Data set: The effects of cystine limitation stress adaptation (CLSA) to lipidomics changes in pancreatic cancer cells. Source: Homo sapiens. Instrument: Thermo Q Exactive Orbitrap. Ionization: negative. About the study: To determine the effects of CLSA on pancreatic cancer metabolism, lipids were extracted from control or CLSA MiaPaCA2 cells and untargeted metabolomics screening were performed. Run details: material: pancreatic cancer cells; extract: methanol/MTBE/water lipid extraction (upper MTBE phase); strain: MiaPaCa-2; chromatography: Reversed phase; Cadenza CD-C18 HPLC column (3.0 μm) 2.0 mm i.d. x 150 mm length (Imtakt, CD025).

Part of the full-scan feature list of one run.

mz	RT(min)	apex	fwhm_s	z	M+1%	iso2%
508.3415	12.11	1.3e5	14	-	-	-
156.9819	12.11	8.6e4	27	-	-	-
433.3363	12.11	8.1e4	28	-	-	-
377.2737	12.15	2.3e5	9	-	-	-
247.0010	12.15	5.5e4	10	-	-	-
505.1919	12.15	5.5e4	21	-	-	-
358.9954	12.15	4.9e4	18	-	-	-
315.2546	12.19	1.0e5	15	-	-	-
172.0706	12.19	5.2e4	11	-	-	-
549.2180	12.19	5.0e4	23	-	-	-
269.2486	12.22	1.1e5	13	-	-	-
603.2666	12.22	5.6e4	44	-	-	-
338.1097	12.22	5.4e4	24	-	-	-
333.2803	12.26	1.2e5	10	-	-	-
319.0027	12.26	6.8e4	13	-	-	-
168.9902	12.29	5.8e4	52	-	-	-
242.1766	12.29	5.7e4	40	-	-	-
297.9594	12.29	5.7e4	38	-	-	-
663.4536	12.29	5.4e4	10	-	-	-
480.2092	12.29	5.3e4	41	-	-	-
464.2230	12.29	4.9e4	17	-	-	-
561.2191	12.33	6.5e4	83	-	-	-
499.3645	12.33	6.3e4	8	-	-	-
383.0154	12.33	5.4e4	22	-	-	-
401.9262	12.33	4.9e4	23	-	-	-
1009.2137	12.36	1.8e5	8	-	-	-
901.5510	12.36	1.4e5	9	-	-	-
427.3223	12.36	1.3e5	8	-	-	-
436.1825	12.36	1.2e5	31	-	-	-
1026.2037	12.36	9.5e4	8	-	-	-
464.1780	12.36	6.7e4	40	-	-	-
274.9960	12.36	6.7e4	14	-	-	-
447.0281	12.36	5.8e4	37	-	-	-
162.0206	12.36	5.3e4	37	-	-	-
449.1670	12.36	5.3e4	19	-	-	-
508.2044	12.39	6.7e4	19	-	-	-
445.1336	12.39	6.2e4	76	-	-	-
199.1348	12.39	5.7e4	17	-	-	-
218.9891	12.39	5.4e4	13	-	-	-
609.2795	12.39	4.9e4	29	-	-	-
247.0012	12.39	4.9e4	20	-	-	-
212.9998	12.42	7.0e4	83	-	-	-
419.2295	12.42	6.0e4	49	-	-	-
417.0178	12.42	5.4e4	44	-	-	-
144.9244	12.47	4.1e5	11	-	-	-
533.2921	12.47	3.0e5	11	-	-	-
601.2810	12.47	1.0e5	11	-	-	-
207.9319	12.47	8.2e4	14	-	-	-
451.2191	12.47	6.4e4	14	-	-	-
355.2860	12.50	1.9e5	11	-	-	-
401.2913	12.50	1.1e5	9	-	-	-
413.3281	12.50	9.5e4	9	-	-	-
301.1661	12.50	5.6e4	42	-	-	-
620.5039	12.50	5.5e4	34	-	-	-
303.0079	12.50	5.3e4	40	-	-	-
355.1404	12.50	4.9e4	23	-	-	-
447.1499	12.50	4.8e4	85	-	-	-
389.2704	12.54	3.9e5	10	1	28	-
359.2963	12.54	2.9e5	8	-	-	-
462.3266	12.54	1.4e5	8	-	-	-
405.3018	12.54	9.2e4	8	-	-	-
362.1546	12.54	5.5e4	16	-	-	-
651.3262	12.54	5.4e4	24	-	-	-
311.2231	12.54	5.3e4	31	-	-	-
580.3999	12.57	4.2e5	11	1	32	-
241.1815	12.57	6.5e4	19	-	-	-
211.1347	12.57	6.4e4	47	-	-	-
496.2042	12.57	6.0e4	23	-	-	-
215.1657	12.57	4.8e4	39	-	-	-
368.9998	12.57	4.8e4	19	-	-	-
729.1823	12.61	1.3e5	7	-	-	-
422.1671	12.61	5.1e4	28	-	-	-
141.0568	12.63	6.7e4	47	-	-	-
494.2253	12.63	5.9e4	25	-	-	-
497.2245	12.63	5.4e4	52	-	-	-
335.0143	12.63	4.9e4	14	-	-	-
168.0311	12.63	4.8e4	12	-	-	-
182.9893	12.63	4.8e4	26	-	-	-
265.9507	12.66	8.5e4	158	-	-	-
472.8829	12.66	7.1e4	28	-	-	-
513.3801	12.69	1.0e5	9	-	-	-
221.0672	12.69	6.7e4	49	-	-	-
561.2567	12.69	6.5e4	34	-	-	-
338.1098	12.69	5.5e4	14	-	-	-
277.1448	12.69	5.4e4	46	-	-	-
605.2825	12.69	5.2e4	27	-	-	-
379.1978	12.69	5.0e4	25	-	-	-
403.0215	12.69	4.9e4	22	-	-	-
301.0120	12.73	5.4e4	27	-	-	-
222.9841	12.73	5.4e4	29	-	-	-
174.0861	12.73	4.9e4	49	-	-	-
153.0567	12.78	4.9e4	108	-	-	-
529.2292	12.78	4.8e4	25	-	-	-
411.3487	12.80	1.4e5	9	-	-	-
415.1231	12.80	6.1e4	36	-	-	-
306.9194	12.80	5.2e4	14	-	-	-
518.3619	12.84	1.3e5	16	-	-	-
153.0203	12.84	5.3e4	26	-	-	-
144.9244	12.89	3.2e5	18	-	-	-
159.9765	12.89	1.3e5	21	-	-	-
479.2503	12.89	5.5e4	20	-	-	-
248.0859	12.92	5.4e4	34	-	-	-
483.0093	12.92	5.3e4	34	-	-	-
313.2389	12.92	4.8e4	65	-	-	-
582.4154	12.96	1.3e5	12	-	-	-
429.1389	12.96	1.1e5	41	-	-	-
369.3380	12.96	8.9e4	29	-	-	-
420.1516	12.96	6.3e4	45	-	-	-
212.9799	12.96	5.7e4	26	-	-	-
573.2569	12.96	5.2e4	34	-	-	-
259.9360	12.96	5.2e4	25	-	-	-
361.1145	12.96	4.9e4	23	-	-	-
369.3016	12.99	2.9e5	22	1	33	-
415.3074	12.99	1.6e5	11	-	-	-
696.3121	12.99	1.5e5	9	-	-	-
433.0486	12.99	5.9e4	32	-	-	-
424.1470	12.99	5.6e4	24	-	-	-
560.3350	13.04	4.6e5	11	1	26	-
628.3240	13.04	1.9e5	13	-	-	-
144.0676	13.04	8.0e4	57	-	-	-
545.2228	13.04	7.4e4	41	-	-	-
621.2785	13.04	7.4e4	14	-	-	-
299.9195	13.04	6.3e4	24	-	-	-
515.2129	13.08	6.1e4	22	-	-	-
487.2189	13.08	6.1e4	41	-	-	-
531.2073	13.08	5.9e4	29	-	-	-
607.2617	13.08	5.1e4	15	-	-	-
487.1808	13.11	1.0e5	59	-	-	-
464.2223	13.11	6.9e4	34	-	-	-
213.0000	13.11	6.5e4	10	-	-	-
271.1553	13.11	6.2e4	22	-	-	-
549.2182	13.11	6.0e4	30	-	-	-
589.2512	13.11	6.0e4	20	-	-	-
415.0219	13.11	5.8e4	39	-	-	-
527.3956	13.15	1.6e5	7	-	-	-
355.2860	13.15	1.2e5	12	-	-	-
837.4841	13.15	8.4e4	8	-	-	-
501.1966	13.15	6.2e4	25	-	-	-
387.1288	13.15	6.2e4	45	-	-	-
419.2295	13.15	5.6e4	25	-	-	-
244.0442	13.15	5.6e4	34	-	-	-
341.1610	13.15	5.2e4	60	-	-	-
371.0154	13.15	5.2e4	59	-	-	-
399.1664	13.15	4.8e4	17	-	-	-
327.2911	13.18	8.2e4	8	-	-	-
190.9293	13.20	1.6e5	13	-	-	-
766.5296	13.20	7.3e4	8	-	-	-
446.3317	13.20	7.3e4	9	-	-	-
172.0989	13.20	6.2e4	53	-	-	-
371.0967	13.20	6.2e4	63	-	-	-
289.0118	13.20	5.4e4	40	-	-	-
315.1817	13.20	4.8e4	16	-	-	-
792.5453	13.25	3.7e5	12	1	41	-
808.5397	13.25	2.6e5	9	1	40	-
834.5550	13.25	2.0e5	24	1	33	-
249.0983	13.25	7.4e4	40	-	-	-
362.1545	13.25	6.5e4	39	-	-	-
351.1668	13.25	4.9e4	15	-	-	-
403.1237	13.25	4.9e4	38	-	-	-
230.9866	13.29	1.0e5	63	-	-	-
194.0829	13.29	6.4e4	52	-	-	-
494.3627	13.33	1.2e5	18	-	-	-
575.2722	13.33	6.0e4	12	-	-	-
417.1396	13.33	5.6e4	22	-	-	-
401.9263	13.33	5.4e4	14	-	-	-
639.2385	13.37	3.3e5	10	-	-	-
351.0091	13.37	8.9e4	18	-	-	-
471.1864	13.37	5.5e4	12	-	-	-
321.0183	13.37	4.8e4	18	-	-	-
419.0330	13.41	1.0e5	34	-	-	-
385.1124	13.41	9.8e4	36	-	-	-
346.1596	13.41	7.8e4	24	-	-	-
293.1761	13.41	7.3e4	14	-	-	-
257.0057	13.41	6.9e4	29	-	-	-
319.0028	13.41	6.8e4	35	-	-	-
365.1463	13.41	6.3e4	36	-	-	-
447.0281	13.41	5.9e4	52	-	-	-
257.1762	13.41	5.9e4	19	-	-	-
651.3255	13.41	5.6e4	36	-	-	-
274.9961	13.41	5.6e4	18	-	-	-
239.0154	13.41	5.5e4	20	-	-	-
579.3037	13.41	4.8e4	16	-	-	-
211.1347	13.41	4.8e4	22	-	-	-
355.2860	13.45	4.2e5	11	-	-	-
383.1902	13.45	4.1e5	16	-	-	-
335.0140	13.45	6.9e4	29	-	-	-
385.1874	13.45	6.8e4	16	-	-	-
212.9799	13.45	6.4e4	19	-	-	-
623.2948	13.45	6.2e4	27	-	-	-
404.2016	13.45	6.1e4	27	-	-	-
577.2512	13.45	5.7e4	30	-	-	-
519.0270	13.45	5.1e4	67	-	-	-
452.1777	13.49	4.9e5	14	-	-	-
408.1515	13.49	4.0e5	16	-	-	-
325.3117	13.49	2.9e5	16	-	-	-
215.0568	13.49	2.8e5	19	-	-	-
259.0824	13.49	2.7e5	24	-	-	-
350.1100	13.49	2.7e5	16	-	-	-
255.0878	13.49	2.7e5	21	-	-	-
510.2203	13.49	2.7e5	14	-	-	-
